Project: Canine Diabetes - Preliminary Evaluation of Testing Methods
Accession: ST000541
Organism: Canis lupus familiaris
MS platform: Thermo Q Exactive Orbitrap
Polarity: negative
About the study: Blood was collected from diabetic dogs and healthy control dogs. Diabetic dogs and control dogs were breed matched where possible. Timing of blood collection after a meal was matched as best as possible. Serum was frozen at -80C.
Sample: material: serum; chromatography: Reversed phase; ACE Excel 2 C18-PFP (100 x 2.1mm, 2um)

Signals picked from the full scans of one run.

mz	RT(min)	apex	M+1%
389.0910	9.40	7.5e5	19
160.8420	9.40	7.3e5	-
514.2840	9.41	3.9e6	30
174.9560	9.45	5.0e6	-
676.3371	9.54	2.4e6	37
201.0226	9.54	2.2e6	9
275.9462	9.54	8.8e5	9
245.0123	9.55	9.3e5	10
335.0230	9.55	8.6e5	17
512.2684	9.58	1.0e6	29
194.0458	9.63	1.2e6	10
227.0019	9.64	1.1e6	10
159.1026	9.69	7.9e5	9
144.0455	9.73	1.6e6	9
273.0438	9.74	5.7e6	13
245.0488	9.75	1.3e7	11
313.0363	9.76	8.3e5	13
201.1132	9.85	1.6e6	11
407.2074	9.88	1.8e6	26
213.0226	9.92	4.4e6	10
141.0495	9.96	5.5e6	7
171.1026	9.98	4.6e6	10
582.2714	9.98	1.9e6	30
106.0409	9.98	1.1e6	-
160.8421	9.99	1.1e7	2
164.8360	9.99	3.2e6	2
514.2840	9.99	8.8e7	30
137.0244	9.99	5.7e6	7
405.9916	10.00	1.3e6	18
817.3925	10.00	1.1e6	47
223.0070	10.00	1.8e7	11
206.0458	10.01	8.1e7	12
163.0401	10.01	1.8e6	9
119.0502	10.01	1.6e6	10
280.1189	10.01	7.0e7	16
561.2450	10.01	8.9e6	31
316.0956	10.01	1.2e6	18
106.0409	10.01	1.1e6	9
583.2274	10.01	2.5e6	34
88.9876	10.02	7.4e5	-
348.1063	10.02	3.1e6	18
241.0175	10.03	8.9e5	-
174.9560	10.07	4.5e6	-
253.0175	10.10	5.9e6	13
357.1013	10.10	8.3e5	19
213.0227	10.13	5.8e6	10
159.1026	10.25	1.5e6	9
196.0251	10.30	2.4e6	9
186.0560	10.34	4.1e6	12
369.2280	10.34	6.9e6	22
209.0852	10.35	1.6e7	9
253.1080	10.49	1.0e6	14
242.1761	10.55	3.5e6	15
254.9790	10.55	1.6e6	11
83.0246	10.60	8.3e5	4
106.0409	10.61	1.6e6	-
237.0226	10.61	1.2e6	13
225.1495	10.62	1.0e6	14
498.2894	10.66	8.2e6	30
335.1248	10.68	1.0e6	18
293.1393	10.70	1.4e6	25
369.2280	10.77	1.8e6	22
498.2895	10.80	1.2e7	30
91.0032	10.80	9.7e6	3
265.0174	10.85	1.3e6	14
483.2686	10.88	1.0e6	26
156.0666	10.88	4.9e7	7
230.1396	10.88	2.9e7	12
298.1270	10.88	3.6e6	13
267.1236	10.93	1.7e6	15
556.3253	10.95	1.6e6	29
329.2331	10.95	5.5e6	20
329.2332	11.07	5.5e6	19
169.0870	11.21	1.4e6	9
213.0152	11.24	8.4e5	7
275.0594	11.34	5.8e6	-
276.0625	11.35	7.4e5	6
332.1114	11.42	4.5e6	18
322.0826	11.42	7.6e5	20
190.0509	11.43	9.6e7	11
264.1239	11.43	6.4e7	16
529.2554	11.43	5.7e6	32
551.2373	11.43	2.3e6	31
147.0451	11.43	2.1e6	10
106.0409	11.43	1.9e6	7
568.2662	11.44	2.7e6	35
590.2483	11.44	8.6e5	35
303.1349	11.45	3.7e7	18
229.0617	11.45	2.9e7	13
607.2773	11.45	3.6e6	39
629.2591	11.45	9.9e5	41
371.1222	11.46	3.1e6	19
106.0409	11.60	1.3e6	-
180.1029	11.63	1.7e6	11
329.2332	11.66	4.0e6	20
112.9856	11.82	7.8e6	-
293.1758	12.12	5.6e6	20
309.1706	12.18	9.3e5	19
420.2503	12.53	4.4e6	25
410.2215	12.53	9.0e5	23
374.2440	12.53	8.2e5	25
239.1288	12.61	1.1e6	14
586.3148	12.68	1.2e6	33
311.1863	12.68	8.6e5	19
293.1758	12.77	9.2e6	19
315.2538	12.78	9.6e5	22
538.3148	12.80	1.7e6	29
279.1963	12.83	1.4e6	18
315.2538	12.96	4.8e6	20
564.3304	12.98	4.6e6	31
588.3305	12.99	2.5e6	33
476.2781	13.04	3.3e6	25
500.2784	13.05	1.3e6	27
612.3304	13.11	8.4e5	35
588.3304	13.12	5.8e6	33
564.3305	13.13	1.9e7	30
173.9261	13.13	1.1e6	-
129.9364	13.13	7.5e5	-
632.3181	13.13	8.7e5	31
293.1758	13.14	8.4e5	20
194.0821	13.31	2.3e6	12
614.3462	13.34	9.3e5	34
540.3305	13.37	3.2e6	27
452.2782	13.45	1.2e6	23
277.1443	13.54	1.3e6	19
540.3303	13.56	2.0e7	28
612.2607	13.56	9.6e5	38
608.3178	13.56	9.1e5	33
530.3018	13.56	7.6e5	28
566.3460	13.59	1.2e6	33
478.2939	13.64	1.3e6	25
297.2432	13.70	1.6e6	20
566.3459	13.75	9.3e6	31
319.2276	13.93	1.5e6	21
221.1545	13.98	1.0e6	17
106.0409	14.12	2.5e6	-
233.1545	14.21	9.9e5	19
239.0674	14.33	1.0e6	11
106.0409	14.44	3.3e6	6
299.2589	14.45	9.0e5	20
568.3617	14.45	1.5e6	34
480.3095	14.48	1.4e6	26
299.2589	14.58	7.6e5	19
640.2922	14.64	1.1e6	42
568.3616	14.64	1.2e7	31
239.0594	14.82	7.4e5	-
827.5640	14.91	1.1e6	-
826.5605	14.92	2.2e6	-
106.0409	15.18	4.8e6	-
250.1447	15.24	2.7e6	15
852.5755	15.56	8.6e5	53
118.9268	15.65	1.2e6	-
239.0594	15.67	7.3e5	-
327.2328	15.74	1.0e6	26
83.0246	15.75	7.8e5	-
303.2327	15.97	3.5e6	21
144.9234	16.22	8.5e6	-
100.9334	16.22	7.9e6	-
114.9342	16.22	2.5e6	-
135.9709	16.22	8.8e5	-
116.9285	16.22	4.7e7	-
117.9286	16.22	5.4e6	8
134.8946	16.23	3.8e6	-
279.2326	16.23	1.8e6	20
379.1579	16.23	1.0e6	31
145.9233	16.23	9.5e5	7
115.9208	16.23	1.6e6	-
136.8914	16.23	1.3e6	-
101.9335	16.23	1.1e6	-
184.9158	16.24	7.7e5	-
106.0409	16.48	4.4e6	6
850.5605	16.59	9.0e5	-
216.8535	16.86	1.2e6	-
192.9286	16.90	9.9e5	-
146.9231	16.92	1.1e6	-
160.9353	16.93	9.8e5	-
802.5605	16.98	1.9e6	50
134.8654	16.99	1.8e6	-
132.8679	17.00	1.7e6	-
106.0409	17.01	2.4e7	-
109.0406	17.01	1.4e6	-
131.0362	17.02	2.4e7	6
83.0246	17.02	2.2e7	3
122.0360	17.02	5.9e6	5
110.0359	17.02	4.8e6	4
133.0519	17.02	4.0e6	5
145.0519	17.02	4.0e6	6
107.0361	17.02	3.6e6	-
130.0285	17.02	3.2e6	-
170.0472	17.02	2.3e6	2
147.0311	17.02	2.2e6	5
172.0628	17.02	2.1e6	4
120.0566	17.02	1.5e6	6
99.0197	17.02	1.5e6	4
149.0467	17.02	1.5e6	6
120.0441	17.02	1.3e6	4
107.0440	17.02	1.3e6	-
136.0515	17.02	1.0e6	-
161.0468	17.02	9.9e5	-
124.0516	17.02	9.5e5	-
124.0152	17.02	9.4e5	4
159.0675	17.02	9.1e5	-
135.0312	17.02	8.8e5	4
146.0473	17.02	8.7e5	7
134.0597	17.02	8.5e5	6
147.0675	17.02	8.0e5	8
82.0167	17.02	8.0e5	-
132.0441	17.02	7.7e5	-
123.0312	17.02	7.7e5	-
174.0421	17.02	7.6e5	-
119.0488	17.02	2.5e6	7
158.0471	17.02	2.0e6	-
108.0202	17.03	2.5e6	5
156.0316	17.03	2.3e6	5
134.0360	17.03	2.2e6	6
119.0363	17.03	1.2e6	-
145.0156	17.03	7.8e5	-
117.0207	17.04	9.1e6	5
141.0207	17.04	7.8e6	5
155.0363	17.04	4.7e6	5
143.0362	17.04	3.8e6	-
118.0047	17.04	3.7e6	5
128.0129	17.04	3.1e6	7
157.0518	17.04	3.0e6	4
132.0203	17.04	2.9e6	5
142.0159	17.04	2.4e6	6
142.0285	17.04	1.7e6	-
169.0519	17.04	1.4e6	-
166.0159	17.04	1.2e6	-
159.0312	17.04	1.2e6	-
80.0011	17.04	1.2e6	-
158.0361	17.04	1.1e6	-
95.0247	17.04	1.0e6	-
107.0124	17.04	9.6e5	-
145.0282	17.04	8.8e5	-
121.0044	17.04	8.3e5	-
144.0318	17.04	8.3e5	-
129.0207	17.04	7.6e5	-
140.0132	17.04	7.4e5	-
116.0254	17.04	2.0e7	6
90.0094	17.04	1.5e7	-
103.0174	17.04	4.7e6	5
128.0254	17.04	3.3e6	8
104.0252	17.04	3.3e6	5
144.0441	17.04	3.2e6	-
119.0251	17.04	2.7e6	6
167.0362	17.04	2.0e6	-
121.0281	17.04	2.0e6	-
102.0095	17.04	1.9e6	-
144.0203	17.04	1.9e6	-
165.0205	17.04	1.6e6	6
168.0317	17.04	1.4e6	-
146.0360	17.04	1.3e6	-
132.0566	17.04	1.2e6	7
168.0442	17.04	1.2e6	-
132.0320	17.04	1.1e6	5
181.0519	17.04	1.0e6	-
180.0317	17.04	9.1e5	-
104.0126	17.04	9.0e5	-
169.0400	17.04	8.0e5	-
145.0399	17.04	7.4e5	-
92.0250	17.04	1.1e7	5
118.0410	17.04	6.5e6	7
130.0410	17.04	6.0e6	9
120.0203	17.04	4.7e6	6
129.0333	17.04	3.6e6	-
91.0298	17.04	3.1e6	-
142.0409	17.04	2.9e6	-
93.0090	17.04	2.5e6	5
154.0285	17.04	2.0e6	-
107.0249	17.04	1.9e6	5
106.0171	17.04	1.4e6	6
182.0473	17.04	1.3e6	-
144.0565	17.04	1.1e6	-
184.0628	17.04	9.7e5	-
143.0487	17.04	8.0e5	-
114.0098	17.05	6.2e6	8
115.0301	17.05	2.9e6	-
154.0411	17.05	1.1e6	-
179.0363	17.05	7.6e5	-
140.0254	17.05	4.2e6	6
105.0330	17.05	3.2e6	-
127.0177	17.05	2.0e6	9
89.0141	17.05	9.5e6	-
113.0145	17.05	2.3e6	7
117.0331	17.05	1.9e6	-
124.0278	17.05	1.2e6	6
102.0221	17.05	1.0e6	-
138.0098	17.05	7.4e5	-
88.0063	17.06	1.3e6	-
79.0296	17.06	1.0e6	-
88.0063	17.07	1.2e6	-
